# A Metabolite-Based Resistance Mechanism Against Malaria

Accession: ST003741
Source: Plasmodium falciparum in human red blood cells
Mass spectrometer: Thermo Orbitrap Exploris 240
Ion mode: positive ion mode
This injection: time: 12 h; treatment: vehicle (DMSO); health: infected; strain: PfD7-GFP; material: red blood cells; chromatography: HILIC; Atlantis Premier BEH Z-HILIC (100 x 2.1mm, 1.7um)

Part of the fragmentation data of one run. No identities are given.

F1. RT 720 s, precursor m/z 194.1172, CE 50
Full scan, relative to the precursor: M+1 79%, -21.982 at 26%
58.065	31
60.923	7
107.050	27
135.044	100
194.118	65

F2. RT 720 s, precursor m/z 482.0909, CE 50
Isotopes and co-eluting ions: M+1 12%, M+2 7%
56.198	92
89.060	100
126.861	86

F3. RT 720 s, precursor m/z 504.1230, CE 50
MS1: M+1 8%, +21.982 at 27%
77.032	27
103.849	25
110.072	100
122.061	36
156.076	60
168.792	30
414.840	28

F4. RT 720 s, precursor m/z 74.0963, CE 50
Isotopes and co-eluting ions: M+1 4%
46.065	10
74.096	100

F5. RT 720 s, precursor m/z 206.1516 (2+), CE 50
57.308	3
58.065	34
60.081	12
70.065	17
84.081	36
143.154	3
155.998	3
184.156	5
206.152	100
241.154	12

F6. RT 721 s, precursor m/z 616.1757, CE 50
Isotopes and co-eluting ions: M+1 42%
161.039	13
167.910	12
173.906	14
497.143	37
498.148	79
557.163	72
616.176	100

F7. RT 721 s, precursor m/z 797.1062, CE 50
84.081	69
86.096	52
110.071	100
120.081	39

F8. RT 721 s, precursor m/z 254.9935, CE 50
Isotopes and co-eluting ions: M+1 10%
84.044	49
155.999	100
164.998	86
183.009	66
214.051	50

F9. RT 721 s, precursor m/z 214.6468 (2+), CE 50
123.858	85
228.429	86
274.732	100

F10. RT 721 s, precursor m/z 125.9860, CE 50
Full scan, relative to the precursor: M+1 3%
40.972	73
85.066	64
95.058	72
108.045	100

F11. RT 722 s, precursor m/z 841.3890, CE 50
739.599	100

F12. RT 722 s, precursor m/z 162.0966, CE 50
86.066	2
87.074	12
98.061	8
100.077	9
115.088	100
162.097	16

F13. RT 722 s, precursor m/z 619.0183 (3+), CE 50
156.878	60
169.413	67
231.858	72
964.792	68
1095.727	66
1192.384	100
1192.723	84

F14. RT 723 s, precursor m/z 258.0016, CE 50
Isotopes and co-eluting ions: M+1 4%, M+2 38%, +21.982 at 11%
83.518	52
99.425	54
126.686	54
168.007	100
168.992	76
209.031	65

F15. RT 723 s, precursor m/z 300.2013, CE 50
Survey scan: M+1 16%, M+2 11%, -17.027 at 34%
64.006	80
136.038	92
198.002	100

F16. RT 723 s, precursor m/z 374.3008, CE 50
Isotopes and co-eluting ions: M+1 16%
72.056	91
88.031	96
306.982	79
312.771	96
314.715	100

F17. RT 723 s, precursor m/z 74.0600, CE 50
46.065	100
74.060	6

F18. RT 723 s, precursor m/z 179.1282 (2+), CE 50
64.049	29
84.081	100
85.065	37
105.857	30
139.841	28
141.103	31
154.789	30
197.171	33
228.169	49
229.154	33

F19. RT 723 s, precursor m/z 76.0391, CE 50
74.616	74
76.039	100

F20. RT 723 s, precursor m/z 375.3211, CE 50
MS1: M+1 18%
66.263	62
93.501	61
108.820	47
227.538	65
228.426	100
323.303	61
331.489	80
352.714	55

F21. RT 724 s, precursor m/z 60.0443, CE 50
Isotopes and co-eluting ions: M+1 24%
42.034	2
43.018	34
60.044	100

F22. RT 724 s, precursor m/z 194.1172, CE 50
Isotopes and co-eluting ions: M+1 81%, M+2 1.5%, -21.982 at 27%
58.065	23
107.049	22
121.162	7
135.044	100
194.118	62

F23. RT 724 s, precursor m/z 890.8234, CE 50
433.230	91
553.310	100

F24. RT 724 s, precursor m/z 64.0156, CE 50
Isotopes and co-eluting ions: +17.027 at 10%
40.026	85
40.105	82
41.294	100
43.960	92
44.119	83
47.764	94
53.237	91
53.349	81
56.107	81
56.347	95

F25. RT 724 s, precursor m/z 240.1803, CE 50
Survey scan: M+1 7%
56.875	42
70.837	49
104.130	43
104.459	53
166.028	100
228.423	79

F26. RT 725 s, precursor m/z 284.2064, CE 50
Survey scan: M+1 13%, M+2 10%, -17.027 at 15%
66.129	100

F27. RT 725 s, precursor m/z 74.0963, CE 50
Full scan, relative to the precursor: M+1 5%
46.065	11
74.096	100

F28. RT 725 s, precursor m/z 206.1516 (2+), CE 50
58.065	26
60.081	10
70.065	19
84.081	36
85.712	4
128.107	5
155.998	7
183.009	5
206.152	100
241.155	13

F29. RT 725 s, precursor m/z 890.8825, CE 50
508.076	76
654.357	95
776.944	100
882.347	94

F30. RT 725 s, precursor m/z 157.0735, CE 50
83.060	5
84.063	10
94.048	8
96.064	8
110.071	22
111.075	100
113.108	2

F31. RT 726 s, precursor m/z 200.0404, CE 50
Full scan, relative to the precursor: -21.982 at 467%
115.586	34
200.040	100

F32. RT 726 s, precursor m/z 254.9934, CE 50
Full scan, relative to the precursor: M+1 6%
55.935	16
117.840	15
155.998	100
162.983	37
164.998	90
179.014	30
180.993	19
183.008	81
193.006	16
206.026	33

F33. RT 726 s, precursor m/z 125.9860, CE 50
43.030	76
44.225	67
60.585	99
66.682	78
71.746	85
84.960	100
97.358	66

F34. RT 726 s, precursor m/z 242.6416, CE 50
58.065	50
84.081	100
240.169	44

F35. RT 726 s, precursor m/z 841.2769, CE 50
841.274	83
1182.451	61
5088.067	100

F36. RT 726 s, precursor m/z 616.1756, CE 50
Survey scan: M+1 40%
66.981	13
87.035	15
483.124	18
497.145	46
498.148	74
557.165	58
616.175	100

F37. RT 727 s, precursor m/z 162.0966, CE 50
86.066	3
87.074	10
98.061	6
100.077	7
115.088	100
162.097	19

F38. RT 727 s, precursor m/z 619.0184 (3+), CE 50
150.699	68
190.695	73
228.416	100
228.441	86
251.434	81

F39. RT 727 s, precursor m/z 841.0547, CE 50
637.935	97
825.488	100

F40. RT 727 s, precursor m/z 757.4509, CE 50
86.097	57
104.023	51
110.071	100
112.940	54
358.013	54
373.925	52
515.158	56

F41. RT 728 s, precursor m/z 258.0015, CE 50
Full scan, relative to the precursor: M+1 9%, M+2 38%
56.996	23
82.885	25
94.080	26
156.991	25
168.007	100

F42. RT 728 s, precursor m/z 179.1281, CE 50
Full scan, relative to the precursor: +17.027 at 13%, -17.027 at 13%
84.081	100
84.814	67
86.872	55
94.700	61
128.531	58
173.378	65

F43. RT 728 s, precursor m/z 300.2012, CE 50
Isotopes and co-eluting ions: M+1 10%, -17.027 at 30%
78.197	76
220.043	100
226.812	75
290.956	77

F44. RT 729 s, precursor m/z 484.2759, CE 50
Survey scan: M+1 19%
52.165	17
54.222	19
55.138	15
58.065	73
84.081	100
91.572	13
228.430	20
484.277	65

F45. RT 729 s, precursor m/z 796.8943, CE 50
568.012	100

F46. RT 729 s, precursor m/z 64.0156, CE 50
49.829	100

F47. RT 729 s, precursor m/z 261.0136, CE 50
88.795	100
94.125	80
145.624	83
188.765	100
229.757	85

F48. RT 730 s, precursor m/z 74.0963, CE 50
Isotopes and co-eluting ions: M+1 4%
46.065	11
74.096	100

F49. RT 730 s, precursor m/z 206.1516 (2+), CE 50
58.065	33
60.081	9
70.065	23
84.081	36
84.193	5
107.630	5
119.711	5
184.411	5
206.152	100
241.155	7

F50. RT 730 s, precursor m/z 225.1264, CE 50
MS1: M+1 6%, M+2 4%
58.065	100
109.983	19
118.055	19
168.069	75
225.128	68

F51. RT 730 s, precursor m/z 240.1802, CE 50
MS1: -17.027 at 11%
65.057	55
116.051	55
166.028	100
175.800	49

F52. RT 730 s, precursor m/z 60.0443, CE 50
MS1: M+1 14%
40.433	1
42.034	3
43.018	38
60.044	100

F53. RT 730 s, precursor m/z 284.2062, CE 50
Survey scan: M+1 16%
78.560	91
84.734	100
136.813	81
153.367	83

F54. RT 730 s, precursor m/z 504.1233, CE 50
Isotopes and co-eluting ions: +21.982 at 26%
110.072	100
156.076	54
373.325	51
389.193	54

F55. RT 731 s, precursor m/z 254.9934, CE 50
55.934	31
65.039	25
91.098	29
114.032	25
155.998	100
162.982	33
164.998	75
183.009	94
206.025	75

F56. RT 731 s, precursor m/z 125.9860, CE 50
57.913	54
84.960	55
108.045	100

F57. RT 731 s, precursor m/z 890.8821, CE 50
801.966	100

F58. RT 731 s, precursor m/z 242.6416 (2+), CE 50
58.065	77
74.024	17
84.081	100
88.039	56
98.078	18
134.045	31
195.150	24
240.170	51
242.642	18
306.218	40

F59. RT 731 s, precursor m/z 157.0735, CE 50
83.061	4
84.058	3
84.064	8
94.048	6
96.064	8
110.071	26
111.075	100
113.107	3
114.091	4

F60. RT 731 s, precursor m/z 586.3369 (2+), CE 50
123.052	87
139.133	94
147.072	82
262.763	100
308.677	97
334.871	87
445.421	77

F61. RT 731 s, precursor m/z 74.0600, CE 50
46.065	100

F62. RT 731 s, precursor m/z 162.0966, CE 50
86.066	3
87.074	11
98.061	6
100.077	7
115.088	100
162.097	17

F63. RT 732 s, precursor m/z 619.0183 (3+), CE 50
223.047	84
253.022	91
414.202	100
540.925	91

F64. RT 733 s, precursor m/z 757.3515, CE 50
84.081	57
110.071	100
129.102	34
149.866	33

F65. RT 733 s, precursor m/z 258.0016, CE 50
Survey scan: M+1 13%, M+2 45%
98.122	53
150.157	56
153.885	70
168.007	100
209.038	62
248.048	59

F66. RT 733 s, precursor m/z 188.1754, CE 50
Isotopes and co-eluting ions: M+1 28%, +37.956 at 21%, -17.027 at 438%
49.679	26
55.526	27
60.081	45
84.081	100
109.946	26
115.510	25

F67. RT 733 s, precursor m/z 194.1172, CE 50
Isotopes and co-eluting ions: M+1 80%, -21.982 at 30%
58.065	32
107.050	21
135.044	100
194.117	60

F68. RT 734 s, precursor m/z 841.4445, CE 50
470.000	86
558.531	89
562.116	98
833.808	100

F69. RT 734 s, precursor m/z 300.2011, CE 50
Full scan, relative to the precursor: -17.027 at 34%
94.658	100
94.696	88
112.116	82
126.522	80
162.687	82

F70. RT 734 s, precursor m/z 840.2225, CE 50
110.072	100
114.383	94
334.747	95
344.179	91
366.535	89

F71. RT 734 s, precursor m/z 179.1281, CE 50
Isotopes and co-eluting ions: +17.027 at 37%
50.916	77
53.684	76
68.909	81
90.190	94
94.958	100
95.361	78
112.332	80

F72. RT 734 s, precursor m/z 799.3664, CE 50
84.081	52
86.096	82
92.003	41
110.071	100
221.219	43
393.765	43

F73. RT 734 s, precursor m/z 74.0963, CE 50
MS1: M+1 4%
46.065	10
74.096	100

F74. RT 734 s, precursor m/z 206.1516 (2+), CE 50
58.065	49
60.081	15
68.318	8
70.065	19
84.081	43
89.530	9
95.251	12
134.430	9
206.152	100
241.155	14

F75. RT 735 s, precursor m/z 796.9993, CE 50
438.914	69
641.153	100

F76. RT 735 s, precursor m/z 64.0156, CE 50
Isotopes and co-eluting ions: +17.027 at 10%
46.307	100
47.265	77
51.660	82
53.440	92
57.476	93
59.400	92

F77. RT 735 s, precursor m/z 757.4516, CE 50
84.081	50
86.096	56
110.072	100
120.081	39
220.019	29
265.091	31

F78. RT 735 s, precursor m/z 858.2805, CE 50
121.567	92
122.088	100

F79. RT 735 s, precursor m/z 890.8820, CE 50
421.367	100

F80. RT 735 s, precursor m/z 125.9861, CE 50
60.949	45
108.044	100
114.769	51

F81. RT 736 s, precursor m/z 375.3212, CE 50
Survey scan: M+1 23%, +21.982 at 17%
51.967	100
87.906	78
168.825	81
258.951	75

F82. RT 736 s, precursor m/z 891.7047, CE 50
94.052	30
100.118	24
110.072	100
126.140	22
140.907	23
180.945	26
388.324	30
409.122	26

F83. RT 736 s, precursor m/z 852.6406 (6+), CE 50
499.541	73
870.708	77
983.150	78
1005.260	73
5073.509	100

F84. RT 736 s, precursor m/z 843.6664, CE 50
110.071	100
120.081	46
171.699	31
213.146	29
288.652	29

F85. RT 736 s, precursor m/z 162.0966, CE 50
86.066	4
87.074	10
98.061	6
100.077	8
115.088	100
162.097	17

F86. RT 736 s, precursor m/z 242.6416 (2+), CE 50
58.065	69
74.024	24
84.081	100
88.039	56
153.613	20
185.129	24
240.171	42
242.642	21
306.218	25
351.240	18

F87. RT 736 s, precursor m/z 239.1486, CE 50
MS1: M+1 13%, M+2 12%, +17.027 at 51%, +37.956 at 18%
66.941	30
70.065	47
88.076	49
89.060	100
131.118	77
201.252	29

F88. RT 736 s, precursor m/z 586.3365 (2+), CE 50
124.938	100
400.461	93
434.857	91
436.752	100
1077.070	100

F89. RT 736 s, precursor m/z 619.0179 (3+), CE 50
167.595	75
332.340	100
551.693	96
706.867	87
1850.764	100

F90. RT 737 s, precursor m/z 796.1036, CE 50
90.523	82
114.761	89
148.791	83
212.425	92
461.174	100
696.964	100

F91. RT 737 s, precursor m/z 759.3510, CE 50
86.721	89
207.581	100

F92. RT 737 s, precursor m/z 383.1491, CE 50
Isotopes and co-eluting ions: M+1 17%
95.910	37
103.959	39
108.056	45
118.051	38
127.033	100
237.844	40
280.084	53

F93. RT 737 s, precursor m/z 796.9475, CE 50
717.664	100

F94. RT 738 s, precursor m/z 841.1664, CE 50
410.008	95
699.440	94
836.719	100

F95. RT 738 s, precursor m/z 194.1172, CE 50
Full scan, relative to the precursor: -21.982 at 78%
58.065	28
107.049	19
135.044	100
194.117	57

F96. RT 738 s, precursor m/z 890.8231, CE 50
438.371	86
637.339	100

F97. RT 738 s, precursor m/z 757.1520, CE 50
83.061	38
84.081	44
86.029	27
110.071	100
129.103	40
131.081	30
230.153	30

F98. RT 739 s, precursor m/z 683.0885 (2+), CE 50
330.932	100
537.014	98
791.499	88
897.751	78

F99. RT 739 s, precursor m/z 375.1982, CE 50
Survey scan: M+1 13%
69.897	55
82.985	59
91.086	55
375.198	100

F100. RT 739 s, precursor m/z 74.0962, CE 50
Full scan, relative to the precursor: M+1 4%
46.065	10
74.096	100

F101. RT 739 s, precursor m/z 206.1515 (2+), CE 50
51.943	10
58.065	32
69.440	11
70.065	16
84.081	29
94.432	12
183.378	11
196.523	12
206.152	100

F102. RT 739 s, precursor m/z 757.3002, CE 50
84.081	67
86.096	63
92.905	29
110.071	100
129.102	37

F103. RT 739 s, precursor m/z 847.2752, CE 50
110.071	100
191.101	80
200.072	93
356.846	90

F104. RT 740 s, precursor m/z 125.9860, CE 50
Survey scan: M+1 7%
48.180	36
84.081	47
94.704	52
108.044	100

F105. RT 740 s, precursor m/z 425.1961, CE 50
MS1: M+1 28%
94.120	67
95.060	84
118.931	96
219.068	100
243.805	97
278.143	99
352.055	71

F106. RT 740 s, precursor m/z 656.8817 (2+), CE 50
157.098	71
185.164	100
193.422	61
267.783	61
322.440	67

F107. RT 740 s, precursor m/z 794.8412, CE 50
100.699	96
252.662	100
333.326	98

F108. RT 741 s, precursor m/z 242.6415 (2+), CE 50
58.065	64
84.081	100
88.039	72
134.045	27
153.612	26
185.129	26
240.171	61
242.641	39
306.217	42
369.249	22

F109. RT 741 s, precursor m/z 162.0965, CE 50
86.066	2
87.074	10
98.062	7
100.077	7
115.088	100
162.097	14

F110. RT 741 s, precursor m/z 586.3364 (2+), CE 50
129.102	89
185.165	100
213.161	76
228.726	66
344.082	70
354.518	65
872.474	84

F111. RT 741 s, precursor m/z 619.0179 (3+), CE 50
159.090	65
228.432	100
309.582	67
571.871	62
688.426	63
726.233	62
777.229	67
944.195	62

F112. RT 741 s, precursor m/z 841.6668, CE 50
493.273	68
505.007	72
626.793	78
654.361	87
812.729	82
839.004	100

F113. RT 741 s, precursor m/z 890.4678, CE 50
1054.585	100
3611.893	90

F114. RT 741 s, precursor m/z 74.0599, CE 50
46.065	100
74.060	7

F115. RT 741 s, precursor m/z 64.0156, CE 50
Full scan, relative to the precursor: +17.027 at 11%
51.359	100
56.365	96

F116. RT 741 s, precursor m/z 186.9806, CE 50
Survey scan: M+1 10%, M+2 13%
50.783	65
58.017	59
73.725	56
74.474	68
79.837	55
88.021	83
119.976	100

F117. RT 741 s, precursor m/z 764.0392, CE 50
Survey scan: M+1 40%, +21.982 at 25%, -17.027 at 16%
97.029	23
136.062	100
283.964	34
653.947	13

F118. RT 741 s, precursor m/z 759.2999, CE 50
86.096	60
110.071	100
321.341	47
395.911	48
428.731	55
